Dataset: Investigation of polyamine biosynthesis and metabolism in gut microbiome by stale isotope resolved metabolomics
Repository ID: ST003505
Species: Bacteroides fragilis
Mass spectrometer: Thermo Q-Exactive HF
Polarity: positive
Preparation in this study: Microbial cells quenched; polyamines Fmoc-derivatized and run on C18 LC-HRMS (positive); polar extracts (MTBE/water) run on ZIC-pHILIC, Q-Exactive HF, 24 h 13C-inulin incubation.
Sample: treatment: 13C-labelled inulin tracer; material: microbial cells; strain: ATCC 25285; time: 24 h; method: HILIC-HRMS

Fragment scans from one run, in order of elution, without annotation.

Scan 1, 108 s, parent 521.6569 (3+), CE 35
115.0392 (7), 123.1170 (48), 143.0941 (11), 145.0495 (14), 159.0652 (27), 166.1591 (11), 184.1333 (19), 202.1073 (84), 203.1109 (8), 216.1230 (100), 217.1266 (10), 245.1497 (7), 250.1544 (10), 260.1495 (9), 284.1855 (21), 284.6831 (28), 285.1816 (22), 291.1936 (7), 298.2017 (9), 324.2169 (9), 391.7434 (15), 392.2443 (8), 413.7561 (13), 450.2837 (11), 450.6180 (11), 485.2846 (16), 699.4055 (12), 743.4323 (6)

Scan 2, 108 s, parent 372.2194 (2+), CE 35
81.0704 (31), 84.0813 (20), 99.0445 (13), 102.0917 (50), 120.0575 (14), 123.1170 (100), 143.0941 (90), 143.5959 (15), 145.0495 (36), 159.0652 (45), 184.1331 (21), 189.0758 (13), 193.1385 (34), 202.1073 (84), 215.1152 (23), 216.1230 (95), 245.1495 (14), 246.1333 (54), 250.1542 (37), 250.6555 (12), 265.1595 (71), 265.6613 (22), 304.8722 (11), 322.1755 (16), 346.1495 (26), 360.1649 (14), 372.2195 (31), 446.2380 (17)

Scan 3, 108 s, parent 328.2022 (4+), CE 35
95.0860 (7), 102.0917 (18), 114.5654 (13), 120.0576 (10), 123.1170 (71), 143.0941 (59), 143.5959 (7), 145.0496 (29), 159.0654 (11), 184.1333 (14), 190.1245 (7), 193.1385 (18), 202.1073 (100), 203.1110 (8), 215.1152 (11), 216.1230 (28), 227.1389 (11), 228.1227 (6), 243.1466 (8), 245.1497 (15), 246.1334 (11), 250.1541 (10), 265.1587 (6), 284.1856 (8), 302.1960 (9), 324.2169 (10), 346.1496 (14), 416.2283 (7)

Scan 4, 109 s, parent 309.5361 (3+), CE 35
80.0267 (9), 81.0705 (27), 84.0813 (16), 95.0860 (11), 102.0917 (26), 114.5655 (17), 115.0392 (9), 120.0577 (66), 122.0547 (12), 123.1170 (100), 124.1202 (8), 143.0941 (40), 145.0496 (25), 159.0653 (19), 165.1070 (14), 184.1333 (13), 193.1389 (11), 202.1073 (96), 202.1213 (34), 215.1518 (12), 216.1230 (71), 238.1626 (10), 245.1495 (13), 246.1335 (16), 302.1960 (14), 324.2163 (12), 346.2223 (8), 416.2275 (32)

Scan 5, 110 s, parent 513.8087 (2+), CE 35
81.0704 (29), 84.0813 (35), 89.0602 (42), 99.0445 (11), 102.0917 (44), 123.1170 (87), 133.0860 (28), 143.0941 (14), 145.0496 (24), 159.0652 (34), 166.1590 (14), 184.1331 (23), 202.1073 (100), 216.1230 (100), 228.1232 (13), 246.1335 (48), 284.1854 (24), 284.6830 (41), 285.1816 (23), 334.7274 (17), 346.1495 (17), 360.1656 (15), 391.7430 (27), 392.2441 (13), 406.7485 (34), 407.2499 (19), 485.2852 (15), 513.8088 (50)

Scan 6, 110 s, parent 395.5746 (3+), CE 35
84.0814 (20), 99.0446 (7), 102.0918 (22), 120.0577 (62), 122.0547 (57), 123.1171 (71), 124.1204 (7), 143.0942 (30), 145.0497 (21), 159.0653 (15), 184.1334 (15), 184.1697 (7), 202.1074 (100), 203.1109 (10), 216.1231 (48), 228.1226 (7), 245.1497 (9), 250.1548 (10), 284.1855 (27), 284.6830 (14), 285.1825 (10), 324.2184 (9), 378.2657 (10), 384.7353 (8), 391.7432 (7), 485.2856 (9), 491.7951 (8), 585.3743 (15)

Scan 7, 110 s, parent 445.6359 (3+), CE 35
102.0917 (47), 119.0858 (13), 123.1170 (60), 136.0757 (18), 143.0942 (14), 145.0496 (22), 184.1333 (21), 184.1696 (19), 193.1385 (9), 202.1074 (100), 216.1231 (12), 227.1390 (9), 229.1545 (15), 234.1772 (12), 235.1440 (9), 245.1497 (14), 246.1335 (15), 284.1855 (23), 284.6831 (23), 285.1829 (20), 334.7273 (40), 335.2294 (15), 359.0284 (11), 412.2731 (9), 445.6357 (26), 485.2861 (18), 585.3737 (22), 586.3782 (9)

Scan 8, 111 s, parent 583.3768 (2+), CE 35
81.0705 (18), 84.0813 (39), 102.0917 (60), 123.1170 (56), 145.0496 (10), 159.0652 (20), 166.1590 (14), 184.1332 (13), 184.1696 (29), 202.1073 (83), 216.1230 (100), 284.1856 (25), 284.6831 (19), 285.1808 (27), 298.2013 (12), 298.3105 (15), 325.7224 (13), 334.7275 (15), 375.7664 (17), 432.7826 (14), 476.3165 (27), 476.8187 (12), 485.2860 (17), 502.3389 (12), 503.3372 (13), 566.5504 (33), 583.3768 (57), 868.5526 (13)

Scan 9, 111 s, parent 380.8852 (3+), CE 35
81.0705 (36), 83.0862 (16), 84.0813 (18), 95.0860 (30), 97.1017 (14), 99.0446 (11), 102.0918 (16), 109.1015 (14), 114.5654 (14), 115.0393 (12), 120.0577 (26), 121.1014 (12), 123.1171 (88), 143.0942 (59), 143.5962 (11), 145.0496 (44), 159.0652 (38), 184.1333 (20), 202.1074 (100), 215.1156 (16), 216.1231 (89), 245.1492 (13), 250.1547 (21), 265.2524 (20), 284.1856 (11), 346.1498 (36), 360.1652 (14), 560.2706 (14)

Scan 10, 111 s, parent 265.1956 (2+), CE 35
57.0707 (22), 67.0550 (18), 69.0706 (30), 81.0705 (50), 83.0862 (26), 84.0814 (24), 95.0861 (27), 97.1017 (24), 102.0918 (100), 109.1015 (17), 121.1015 (24), 123.1170 (79), 135.1170 (29), 143.0943 (38), 145.0496 (26), 146.1177 (56), 149.1324 (13), 193.1384 (29), 193.6406 (14), 202.1073 (74), 215.1515 (47), 246.1336 (18), 247.2419 (31), 265.1960 (86), 283.0305 (13), 302.1963 (24), 346.2220 (44), 389.2647 (22)

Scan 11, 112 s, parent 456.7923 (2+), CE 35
81.0705 (32), 84.0813 (31), 86.0969 (15), 102.0918 (91), 118.0688 (27), 119.0857 (57), 123.1170 (100), 143.0942 (21), 145.0496 (28), 166.1589 (13), 184.1332 (33), 184.1696 (16), 189.0757 (13), 198.0253 (62), 202.1074 (100), 216.1233 (15), 234.1774 (14), 246.1335 (64), 284.1856 (28), 284.6832 (37), 285.1816 (25), 334.7274 (53), 335.2290 (32), 406.7482 (24), 412.1459 (40), 456.7928 (69), 485.2855 (17), 585.3768 (14)

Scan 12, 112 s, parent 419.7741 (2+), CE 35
81.0705 (28), 84.0814 (29), 102.0918 (11), 115.0392 (12), 123.1170 (84), 140.1434 (37), 143.0943 (11), 145.0496 (17), 145.0609 (9), 159.0654 (26), 166.1592 (11), 171.1255 (27), 184.1329 (11), 202.1074 (100), 202.7510 (10), 203.1112 (10), 212.1644 (19), 216.1231 (95), 258.1699 (11), 284.1847 (17), 298.2013 (9), 304.8739 (12), 312.7144 (81), 313.2163 (30), 341.2437 (19), 419.7747 (62), 485.2855 (10), 541.3477 (22)

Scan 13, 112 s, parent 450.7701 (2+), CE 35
81.0705 (22), 84.0813 (26), 102.0917 (16), 115.0392 (8), 119.0858 (35), 120.0577 (100), 122.0546 (12), 123.1170 (66), 143.0942 (16), 145.0496 (20), 159.0652 (21), 166.1592 (10), 184.1332 (17), 202.1074 (74), 216.1230 (70), 228.1230 (6), 245.1495 (6), 250.1541 (8), 284.1853 (21), 285.1806 (9), 298.2006 (6), 324.2166 (6), 343.7111 (6), 344.1883 (8), 450.7707 (8), 485.2861 (15), 567.3635 (6), 699.4048 (13)

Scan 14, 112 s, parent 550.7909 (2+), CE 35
81.0704 (9), 95.0860 (7), 109.1016 (7), 119.0860 (9), 123.1171 (12), 133.0608 (12), 136.0758 (31), 155.0815 (27), 183.1493 (32), 202.1075 (12), 213.0872 (20), 217.1336 (19), 230.1136 (100), 231.1172 (9), 235.1441 (18), 240.1703 (7), 245.1288 (12), 252.1344 (12), 263.1398 (8), 304.8811 (7), 327.0780 (43), 337.2234 (35), 365.2185 (17), 383.1407 (50), 439.2033 (64), 495.2658 (83), 594.3245 (6), 609.3408 (7)

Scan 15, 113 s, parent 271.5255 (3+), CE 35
57.0706 (13), 69.0706 (15), 81.0704 (46), 83.0861 (15), 84.0814 (18), 85.0654 (15), 95.0860 (24), 102.0917 (62), 109.1016 (19), 114.5654 (16), 123.1170 (100), 143.0941 (58), 143.5957 (14), 145.0496 (40), 146.1175 (13), 164.6095 (14), 165.1070 (26), 193.1388 (32), 202.1073 (99), 202.1969 (17), 215.1515 (32), 227.1388 (13), 238.1628 (14), 245.1498 (17), 246.1336 (16), 302.1963 (31), 304.8641 (18), 346.2223 (20)

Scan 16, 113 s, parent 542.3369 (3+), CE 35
113.0602 (9), 123.1170 (34), 124.1205 (12), 131.0704 (11), 133.0861 (100), 137.0598 (8), 155.0704 (9), 159.0654 (8), 177.1123 (35), 195.1232 (10), 202.1075 (34), 215.1395 (11), 216.1234 (21), 239.1491 (9), 252.2690 (9), 270.2788 (11), 283.1756 (14), 283.2632 (16), 284.2664 (31), 285.2698 (24), 304.8619 (13), 304.8831 (13), 327.2005 (8), 340.3208 (30), 341.3246 (69), 342.3274 (60), 506.4936 (10), 524.5016 (27)

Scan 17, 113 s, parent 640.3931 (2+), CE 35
102.0917 (8), 115.0392 (7), 123.1170 (40), 145.0495 (7), 145.0607 (6), 159.0652 (24), 166.1590 (11), 184.1332 (7), 202.1073 (52), 216.1230 (100), 217.1267 (8), 242.1382 (6), 245.1493 (6), 284.1856 (16), 284.6829 (13), 285.1805 (18), 298.2013 (18), 324.2161 (6), 391.7436 (14), 432.7825 (13), 485.2849 (11), 499.3014 (8), 533.3325 (19), 533.8339 (10), 640.3929 (18), 699.4058 (7), 982.5833 (12), 983.5858 (5)

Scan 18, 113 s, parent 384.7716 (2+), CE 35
62.0608 (7), 81.0705 (15), 84.0813 (16), 85.0653 (7), 102.0917 (100), 123.1170 (38), 128.1071 (7), 143.0941 (13), 145.0496 (9), 184.1332 (22), 184.1696 (15), 193.1384 (14), 202.1073 (60), 227.1391 (7), 234.1774 (25), 234.6791 (6), 245.1497 (9), 284.1856 (19), 284.6832 (20), 285.1819 (14), 302.1954 (8), 314.7114 (6), 324.2171 (7), 334.7274 (45), 335.2290 (21), 384.7717 (89), 485.2859 (6), 585.3745 (8)

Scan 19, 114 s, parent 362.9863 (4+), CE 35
102.0917 (25), 114.5654 (7), 120.0575 (9), 123.1170 (53), 140.1433 (7), 143.0941 (42), 143.5959 (7), 145.0496 (19), 159.0650 (10), 184.1333 (21), 193.1386 (17), 202.1073 (100), 203.1109 (9), 216.1230 (30), 227.1390 (8), 228.1234 (6), 245.1496 (15), 250.1540 (12), 283.2628 (7), 284.1856 (17), 284.6833 (19), 285.1814 (12), 302.1960 (13), 312.7146 (12), 324.2167 (9), 334.7278 (9), 384.7362 (7), 485.2858 (9)

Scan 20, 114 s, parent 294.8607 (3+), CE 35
81.0705 (22), 84.0813 (10), 85.0653 (9), 102.0917 (39), 114.5655 (16), 123.1170 (82), 143.0941 (70), 143.5958 (9), 145.0495 (22), 159.0652 (17), 162.0759 (8), 184.1333 (17), 190.1244 (13), 193.1385 (35), 202.1073 (100), 203.1107 (8), 216.1230 (55), 223.4873 (22), 223.8218 (9), 227.1388 (12), 245.1492 (21), 250.1542 (27), 264.6671 (7), 302.1961 (31), 324.2165 (12), 345.2384 (14), 416.2279 (14), 459.2691 (8)

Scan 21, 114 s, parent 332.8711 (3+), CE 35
81.0705 (27), 84.0813 (15), 99.0445 (11), 102.0917 (10), 114.5654 (16), 115.0392 (10), 123.1170 (74), 143.0941 (77), 143.5959 (8), 145.0495 (23), 156.1017 (10), 159.0651 (33), 184.1332 (15), 190.1245 (25), 190.4592 (7), 202.1073 (100), 203.1109 (6), 216.1230 (98), 217.1262 (9), 227.1389 (12), 228.1231 (7), 245.1494 (15), 250.1542 (35), 250.6557 (9), 261.4980 (22), 324.2164 (8), 416.2274 (25), 459.2693 (9)

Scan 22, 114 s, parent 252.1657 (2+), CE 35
57.0706 (6), 69.0705 (4), 80.0268 (12), 81.0705 (19), 84.0814 (5), 85.0654 (8), 95.0860 (11), 102.0918 (47), 120.0577 (100), 121.0610 (6), 122.0546 (15), 123.1171 (67), 124.1207 (6), 143.0944 (4), 145.0497 (7), 146.0732 (5), 162.0762 (6), 171.1255 (7), 202.1075 (47), 202.1213 (20), 202.3713 (12), 252.1665 (25), 302.1961 (62), 303.1998 (9), 304.8744 (13), 320.1625 (6), 363.2043 (4), 424.3063 (4)

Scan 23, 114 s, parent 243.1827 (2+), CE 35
57.0706 (8), 62.0608 (9), 81.0705 (13), 84.0813 (5), 85.0653 (11), 102.0917 (100), 123.1170 (41), 124.1200 (4), 128.1072 (4), 143.0941 (15), 145.0495 (7), 162.0757 (4), 164.6096 (9), 173.1231 (9), 193.1385 (68), 193.6402 (13), 202.1074 (31), 202.8242 (4), 215.1516 (8), 243.1828 (58), 245.1492 (5), 302.1960 (44), 303.1997 (7), 304.8702 (4), 324.2170 (7), 345.2381 (25), 346.2408 (4), 424.3049 (6)

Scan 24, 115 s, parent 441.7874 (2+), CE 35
81.0705 (23), 84.0814 (24), 102.0917 (66), 115.0393 (11), 123.1170 (69), 143.0942 (15), 145.0496 (8), 159.0652 (27), 166.1591 (8), 184.1333 (35), 184.1697 (18), 202.1074 (87), 216.1231 (100), 217.1264 (11), 227.1390 (8), 234.1776 (17), 245.1497 (11), 284.1855 (24), 284.6831 (41), 285.1823 (26), 324.2167 (8), 334.7275 (63), 335.2292 (23), 391.7434 (19), 392.2446 (8), 441.7878 (63), 485.2861 (14), 585.3742 (15)

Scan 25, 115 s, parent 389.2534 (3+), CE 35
81.0705 (17), 84.0814 (18), 102.0917 (33), 123.1170 (60), 143.0941 (45), 145.0496 (18), 159.0652 (15), 184.1333 (29), 184.1696 (10), 193.1385 (25), 202.1074 (100), 216.1230 (59), 223.0637 (14), 225.0429 (12), 245.1494 (13), 250.1543 (20), 284.1855 (20), 284.5172 (9), 284.6832 (29), 285.1821 (18), 302.1964 (12), 317.8801 (20), 318.2147 (16), 324.2170 (13), 334.7276 (12), 389.2536 (14), 485.2859 (12), 585.3734 (12)

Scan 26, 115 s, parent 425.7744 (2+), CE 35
81.0705 (21), 84.0814 (21), 102.0918 (7), 123.1170 (55), 124.1203 (5), 143.0942 (17), 145.0496 (17), 162.0761 (6), 166.1591 (6), 184.1333 (40), 202.1074 (100), 203.1110 (8), 228.1230 (7), 245.1496 (8), 264.6674 (7), 284.1857 (12), 284.6832 (62), 285.1836 (26), 297.6910 (6), 311.2945 (5), 324.2169 (9), 326.2686 (10), 367.2590 (6), 368.3524 (5), 384.7355 (52), 385.2373 (26), 425.7746 (81), 485.2856 (10)

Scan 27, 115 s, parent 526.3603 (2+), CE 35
81.0705 (17), 84.0814 (45), 89.0602 (11), 102.0918 (100), 113.1077 (27), 123.1171 (46), 145.0496 (11), 166.1591 (14), 184.1334 (16), 184.1697 (31), 202.1075 (81), 215.1391 (16), 229.1545 (10), 245.1498 (10), 284.1857 (20), 284.6831 (16), 285.1807 (21), 324.2167 (10), 325.7231 (11), 334.7277 (17), 375.7668 (37), 376.2689 (19), 476.3169 (23), 476.8177 (13), 485.2859 (18), 526.3616 (84), 585.3746 (10), 868.5527 (13)

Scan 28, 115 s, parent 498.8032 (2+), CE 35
81.0705 (13), 84.0813 (18), 89.0602 (5), 102.0918 (9), 115.0392 (9), 123.1170 (47), 143.0941 (6), 145.0495 (8), 159.0652 (24), 166.1590 (6), 184.1333 (14), 202.1073 (53), 203.1110 (5), 216.1230 (100), 217.1264 (9), 242.1385 (5), 250.1544 (5), 284.1854 (15), 284.6831 (28), 285.1822 (17), 291.1933 (11), 298.2020 (7), 324.2170 (5), 391.7433 (34), 392.2448 (17), 485.2855 (10), 498.8033 (15), 699.4056 (10)

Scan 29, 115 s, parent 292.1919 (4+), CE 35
81.0705 (21), 84.0813 (10), 85.0653 (8), 99.0445 (7), 102.0917 (31), 114.5655 (12), 123.1170 (72), 143.0941 (69), 143.5960 (8), 145.0496 (23), 159.0651 (11), 162.0760 (7), 184.1332 (18), 190.1245 (8), 193.1386 (56), 202.1073 (100), 203.1111 (8), 216.1230 (29), 227.1393 (10), 243.1463 (15), 245.1496 (18), 250.1543 (21), 284.1854 (9), 302.1961 (28), 304.8703 (8), 324.2171 (9), 345.2382 (11), 416.2280 (8)

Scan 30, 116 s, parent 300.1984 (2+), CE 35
57.0707 (10), 62.0607 (7), 81.0705 (18), 84.0814 (8), 85.0654 (8), 99.0446 (8), 102.0917 (52), 115.0392 (8), 123.1170 (61), 143.0941 (60), 143.5958 (9), 145.0497 (9), 159.0652 (25), 184.1333 (7), 193.1385 (100), 193.6402 (15), 202.1074 (53), 216.1231 (64), 227.1393 (8), 245.1497 (16), 250.1543 (35), 250.6558 (8), 300.1985 (36), 302.1960 (24), 324.2163 (9), 345.2382 (9), 416.2274 (13), 459.2696 (9)

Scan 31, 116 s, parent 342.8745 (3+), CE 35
81.0705 (35), 84.0814 (17), 95.0859 (11), 102.0918 (29), 114.5654 (12), 123.1170 (94), 143.0942 (89), 145.0496 (42), 157.0133 (13), 159.0652 (26), 184.1333 (14), 190.1246 (13), 193.1386 (21), 202.1073 (100), 215.1153 (17), 216.1231 (51), 227.1392 (12), 243.1466 (16), 245.1498 (19), 246.1337 (20), 250.1542 (23), 265.1588 (12), 265.2527 (12), 271.5013 (12), 302.1963 (13), 304.8724 (12), 346.1491 (25), 446.2390 (14)

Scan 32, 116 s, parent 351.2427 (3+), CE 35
81.0704 (23), 84.0813 (16), 102.0917 (56), 123.1170 (65), 143.0941 (48), 145.0495 (21), 159.0652 (18), 184.1332 (23), 184.1696 (15), 193.1384 (57), 193.6402 (10), 202.1073 (100), 203.1106 (10), 216.1231 (10), 234.1776 (16), 245.1494 (15), 284.1856 (18), 284.6832 (20), 285.1828 (16), 302.1961 (23), 317.8800 (19), 318.2145 (10), 324.2167 (12), 334.7272 (24), 345.2376 (9), 351.2434 (26), 434.7798 (9), 585.3742 (18)

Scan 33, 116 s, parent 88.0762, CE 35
68.0941 (1), 70.0658 (5), 72.0450 (2), 88.0762 (100)

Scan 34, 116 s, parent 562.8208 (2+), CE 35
84.0449 (24), 86.0970 (15), 118.0865 (25), 120.0810 (48), 123.1171 (13), 136.0757 (12), 171.1492 (64), 195.1130 (18), 199.1077 (62), 199.1440 (19), 202.1075 (22), 216.1230 (14), 217.1337 (44), 227.1026 (73), 229.1182 (28), 245.1282 (49), 304.8661 (14), 342.1811 (47), 344.1814 (50), 358.2124 (14), 427.2702 (25), 455.2652 (52), 472.2911 (28), 486.2690 (12), 555.3279 (13), 583.3237 (100), 584.3273 (30), 809.4182 (21)

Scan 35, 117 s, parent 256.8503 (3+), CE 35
57.0707 (17), 62.0608 (8), 81.0704 (29), 84.0814 (12), 85.0654 (15), 88.0762 (15), 102.0917 (100), 114.5654 (12), 123.1170 (81), 124.1205 (8), 143.0941 (57), 143.5961 (9), 145.0495 (17), 162.0760 (12), 164.6096 (8), 184.1331 (8), 193.1387 (85), 193.6402 (19), 202.1073 (85), 223.4873 (19), 223.8223 (8), 227.1389 (8), 234.1772 (14), 245.1495 (15), 284.1855 (9), 302.1960 (69), 303.1998 (11), 345.2383 (28)

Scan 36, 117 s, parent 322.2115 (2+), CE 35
57.0706 (13), 81.0705 (42), 84.0813 (21), 95.0861 (12), 99.0445 (13), 102.0917 (60), 114.5654 (17), 122.0547 (15), 123.1170 (100), 143.0941 (53), 143.5959 (13), 145.0496 (30), 146.1176 (26), 159.0653 (38), 165.1072 (45), 184.1331 (15), 193.1387 (32), 202.1074 (67), 215.1517 (97), 215.6536 (22), 216.1231 (74), 246.1335 (43), 250.1544 (13), 260.1492 (24), 272.1672 (34), 299.0620 (13), 322.2117 (51), 346.2223 (25)

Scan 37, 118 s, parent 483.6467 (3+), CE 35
102.0918 (25), 123.1170 (55), 133.0860 (10), 143.0941 (13), 145.0496 (13), 159.0651 (13), 166.1591 (10), 184.1332 (25), 184.1697 (14), 202.1074 (100), 203.1106 (9), 215.1392 (28), 216.1231 (55), 227.1390 (11), 245.1497 (9), 272.1603 (18), 284.1856 (27), 284.6832 (35), 285.1815 (26), 324.2171 (11), 334.7273 (19), 391.7426 (11), 412.2732 (18), 412.6072 (10), 483.6459 (21), 485.2855 (23), 585.3743 (13), 699.4062 (9)

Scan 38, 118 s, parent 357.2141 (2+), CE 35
81.0705 (19), 84.0813 (13), 95.0860 (5), 99.0445 (10), 102.0917 (13), 114.5653 (6), 115.0392 (15), 123.1170 (54), 124.1204 (5), 143.0941 (83), 143.5959 (10), 145.0495 (12), 156.1016 (6), 159.0652 (40), 176.0917 (6), 184.1332 (18), 202.1073 (61), 203.1106 (5), 216.1230 (100), 217.1263 (9), 228.1234 (5), 245.1497 (6), 250.1542 (71), 250.6559 (21), 324.2169 (8), 357.2147 (12), 416.2278 (13), 459.2697 (7)

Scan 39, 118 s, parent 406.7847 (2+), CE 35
81.0705 (29), 84.0815 (32), 86.0970 (28), 102.0918 (98), 123.1171 (75), 143.0942 (27), 145.0495 (17), 146.1177 (35), 167.0556 (11), 184.1331 (21), 184.1694 (13), 202.1073 (86), 203.1104 (15), 204.0241 (10), 223.0633 (29), 246.1338 (14), 256.1907 (18), 284.1849 (21), 284.6831 (24), 285.1823 (13), 299.0616 (18), 300.2894 (12), 324.2171 (10), 334.7269 (13), 335.2284 (10), 356.7408 (26), 357.2426 (22), 406.7848 (100)

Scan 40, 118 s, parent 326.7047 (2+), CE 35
57.0707 (3), 70.0658 (78), 72.0815 (53), 81.0706 (3), 84.0449 (5), 86.0970 (45), 97.1017 (3), 102.0918 (3), 115.0869 (3), 123.1172 (7), 130.0500 (15), 147.0764 (38), 169.1335 (32), 185.1649 (48), 186.1687 (3), 197.1283 (13), 202.1077 (5), 202.6584 (5), 211.1444 (4), 213.1598 (18), 227.1026 (18), 233.2265 (3), 244.1291 (100), 245.1325 (8), 255.1705 (3), 280.2639 (4), 304.8828 (3), 310.2128 (7)

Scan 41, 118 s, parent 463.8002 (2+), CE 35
70.0658 (57), 81.0705 (29), 84.0814 (32), 102.0918 (48), 119.0858 (29), 120.0812 (17), 120.0890 (25), 123.1170 (72), 135.0806 (11), 143.0943 (17), 145.0495 (15), 146.1177 (19), 159.0652 (25), 176.1069 (14), 184.1332 (19), 202.1074 (83), 215.1392 (100), 216.1231 (70), 223.0641 (21), 225.0431 (21), 246.1336 (17), 284.1861 (18), 284.6840 (15), 285.1819 (19), 299.0618 (28), 356.7408 (36), 357.2420 (11), 463.8012 (53)

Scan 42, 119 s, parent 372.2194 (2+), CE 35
81.0705 (30), 84.0813 (28), 99.0445 (20), 102.0917 (66), 114.5655 (13), 115.0392 (12), 123.1170 (100), 143.0941 (99), 143.5960 (12), 145.0495 (41), 159.0652 (48), 184.1331 (22), 189.0760 (14), 193.1385 (36), 202.1074 (85), 215.1151 (30), 216.1230 (92), 246.1335 (50), 250.1543 (48), 250.6563 (13), 265.1595 (71), 265.6608 (20), 322.1753 (15), 324.2171 (13), 346.1495 (29), 360.1646 (14), 372.2195 (30), 446.2392 (15)

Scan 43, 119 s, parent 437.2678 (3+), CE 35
102.0918 (25), 114.5655 (10), 123.1171 (68), 143.0942 (33), 145.0496 (28), 159.0652 (19), 166.1591 (9), 184.1334 (24), 193.1386 (8), 202.1074 (100), 203.1109 (8), 210.1851 (14), 215.1154 (13), 216.1231 (51), 228.1234 (11), 245.1496 (10), 246.1333 (19), 250.1541 (13), 265.1596 (8), 284.1857 (18), 284.6830 (23), 285.1809 (14), 324.2171 (8), 346.1499 (21), 365.8944 (13), 366.2293 (11), 437.2726 (10), 485.2855 (12)

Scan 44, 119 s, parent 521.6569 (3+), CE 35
115.0393 (8), 120.0578 (7), 123.1170 (49), 143.0942 (14), 145.0496 (14), 159.0653 (25), 166.1592 (10), 184.1332 (16), 202.1074 (94), 203.1111 (9), 216.1230 (100), 217.1265 (13), 227.1392 (7), 245.1491 (11), 250.1543 (11), 284.1855 (24), 284.6831 (26), 285.1811 (24), 291.1932 (7), 298.2013 (9), 324.2170 (10), 378.9108 (8), 391.7434 (17), 450.2833 (14), 450.6165 (9), 485.2856 (17), 521.6564 (14), 699.4067 (15)

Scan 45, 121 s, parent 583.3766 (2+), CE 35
81.0705 (16), 84.0813 (40), 86.0970 (14), 102.0917 (66), 123.1170 (67), 145.0495 (13), 159.0652 (22), 166.1591 (15), 184.1336 (13), 184.1697 (25), 202.1074 (86), 216.1230 (100), 245.1495 (12), 284.1856 (28), 284.6830 (19), 285.1810 (31), 325.7221 (16), 334.7275 (21), 375.7668 (27), 432.7816 (17), 476.3166 (26), 476.8189 (14), 485.2857 (20), 502.3388 (15), 503.3379 (13), 566.5511 (21), 583.3765 (75), 868.5527 (16)

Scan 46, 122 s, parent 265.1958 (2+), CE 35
57.0706 (11), 62.0607 (14), 69.0706 (10), 81.0705 (26), 83.0860 (10), 84.0813 (11), 85.0654 (11), 95.0859 (13), 102.0917 (100), 106.0866 (10), 120.0811 (23), 123.1170 (68), 143.0942 (13), 145.0495 (16), 146.1176 (62), 193.1385 (38), 193.6403 (12), 195.1360 (9), 202.1074 (36), 215.1515 (60), 215.6531 (9), 246.1333 (18), 247.2415 (12), 265.1959 (91), 302.1959 (21), 345.2384 (10), 346.2221 (60), 389.2639 (17)

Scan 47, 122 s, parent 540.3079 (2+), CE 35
81.0705 (9), 84.0813 (7), 86.0969 (32), 102.0917 (19), 123.1169 (27), 126.0551 (6), 141.1022 (8), 155.1178 (12), 183.1128 (11), 183.1492 (17), 195.1128 (7), 200.1392 (53), 202.1074 (7), 211.1440 (15), 215.1389 (84), 216.1424 (9), 228.1342 (8), 283.2630 (46), 308.1964 (13), 340.3207 (100), 341.3243 (8), 391.2336 (6), 409.2448 (6), 427.2542 (8), 537.3033 (5), 620.3396 (8), 638.3503 (8), 852.4810 (6)

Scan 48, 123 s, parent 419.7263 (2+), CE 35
70.0658 (100), 72.0815 (8), 81.0705 (11), 84.0813 (12), 86.0970 (19), 123.1170 (36), 140.1436 (13), 155.0815 (26), 159.0653 (12), 171.1254 (12), 172.1154 (9), 183.1493 (27), 202.1073 (51), 212.1643 (8), 213.0870 (14), 216.1231 (42), 217.1359 (33), 230.1136 (61), 245.1301 (11), 252.1348 (9), 258.1702 (7), 284.1852 (8), 312.7145 (34), 313.2158 (16), 337.2233 (22), 341.2434 (8), 365.2185 (11), 541.3480 (8)

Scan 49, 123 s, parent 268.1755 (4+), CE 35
81.0706 (39), 84.0814 (21), 85.0653 (13), 95.0860 (23), 97.1021 (11), 102.0918 (29), 109.1015 (16), 110.0715 (25), 120.0578 (47), 120.0808 (14), 123.1171 (100), 143.0943 (54), 145.0496 (29), 162.0760 (14), 173.0810 (28), 193.1387 (23), 202.1074 (86), 202.1218 (13), 223.4881 (14), 227.1393 (14), 243.1463 (23), 245.1494 (17), 272.3484 (12), 284.1855 (13), 302.1966 (22), 345.2379 (11), 431.2312 (12), 943.5020 (11)

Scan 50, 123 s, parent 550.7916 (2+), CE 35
86.0969 (6), 119.0859 (5), 120.0810 (8), 133.0607 (9), 136.0758 (29), 155.0816 (26), 183.1494 (28), 187.1079 (8), 213.0869 (19), 217.1336 (19), 230.1136 (100), 231.1178 (8), 235.1441 (17), 240.1711 (6), 245.1282 (11), 252.1341 (11), 263.1393 (9), 327.0781 (15), 337.2234 (30), 338.2269 (5), 365.2181 (19), 383.1407 (20), 399.2024 (5), 439.2035 (25), 495.2659 (31), 581.3464 (4), 594.3248 (5), 609.3397 (9)

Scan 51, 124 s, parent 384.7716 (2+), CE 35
70.0658 (50), 81.0705 (8), 84.0813 (10), 86.0970 (14), 102.0917 (71), 110.0716 (11), 123.1170 (24), 127.0868 (16), 155.0815 (21), 156.0768 (14), 169.1336 (8), 184.1333 (10), 184.1697 (11), 193.1386 (10), 202.1073 (29), 215.1390 (100), 216.1229 (7), 234.1776 (13), 245.1496 (5), 272.1602 (23), 284.1857 (11), 284.6828 (8), 285.1817 (6), 295.2015 (6), 334.7276 (26), 335.2292 (12), 384.7717 (51), 585.3741 (8)
